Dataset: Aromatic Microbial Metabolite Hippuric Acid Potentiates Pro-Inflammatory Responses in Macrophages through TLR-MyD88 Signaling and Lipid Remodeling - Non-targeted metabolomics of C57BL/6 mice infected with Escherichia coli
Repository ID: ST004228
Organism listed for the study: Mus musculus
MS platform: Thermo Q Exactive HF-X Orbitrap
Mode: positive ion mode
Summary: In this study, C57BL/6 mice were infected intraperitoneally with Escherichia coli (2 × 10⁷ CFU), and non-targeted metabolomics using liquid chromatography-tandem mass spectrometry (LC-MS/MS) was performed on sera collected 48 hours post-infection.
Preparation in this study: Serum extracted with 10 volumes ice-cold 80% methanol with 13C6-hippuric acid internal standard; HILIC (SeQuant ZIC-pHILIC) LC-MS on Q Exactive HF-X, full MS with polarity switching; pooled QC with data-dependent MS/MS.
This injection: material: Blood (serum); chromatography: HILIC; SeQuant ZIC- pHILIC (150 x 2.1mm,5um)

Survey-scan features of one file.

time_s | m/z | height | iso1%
671 | 110.1049 | 1.2e5 | -
671 | 191.1283 | 1.1e5 | -
671 | 113.0713 | 1.0e5 | -
672 | 119.0859 | 3.2e5 | -
672 | 212.0704 | 2.3e5 | -
672 | 275.9133 | 1.4e5 | -
672 | 256.1912 | 1.3e5 | -
672 | 205.1591 | 1.2e5 | -
672 | 136.0622 | 1.2e5 | -
673 | 352.9459 | 1.8e5 | -
673 | 429.0893 | 1.4e5 | -
673 | 76.0759 | 1.1e5 | -
675 | 274.9158 | 1.5e5 | -
675 | 125.0713 | 1.4e5 | -
675 | 223.0641 | 1.1e5 | -
676 | 530.9043 | 2.3e5 | -
676 | 108.0447 | 1.8e5 | -
677 | 151.0969 | 2.4e6 | -
677 | 176.9676 | 1.0e6 | -
677 | 196.0025 | 6.9e5 | -
677 | 176.9903 | 3.3e5 | -
677 | 352.9486 | 2.3e5 | -
677 | 207.1748 | 1.7e5 | -
677 | 176.0923 | 1.6e5 | -
677 | 371.3166 | 1.4e5 | -
677 | 197.1178 | 1.4e5 | -
677 | 126.0665 | 1.3e5 | -
677 | 75.0555 | 1.2e5 | -
677 | 165.0912 | 1.2e5 | -
677 | 58.7656 | 1.0e5 | -
677 | 136.0760 | 1.0e5 | -
678 | 187.1333 | 1.7e5 | -
678 | 408.8553 | 1.6e5 | -
679 | 195.0017 | 6.6e5 | -
679 | 66.1155 | 4.4e5 | -
679 | 339.3457 | 1.7e5 | -
679 | 105.0701 | 1.6e5 | -
679 | 392.2882 | 1.4e5 | -
679 | 360.9215 | 1.2e5 | -
679 | 137.1329 | 1.2e5 | -
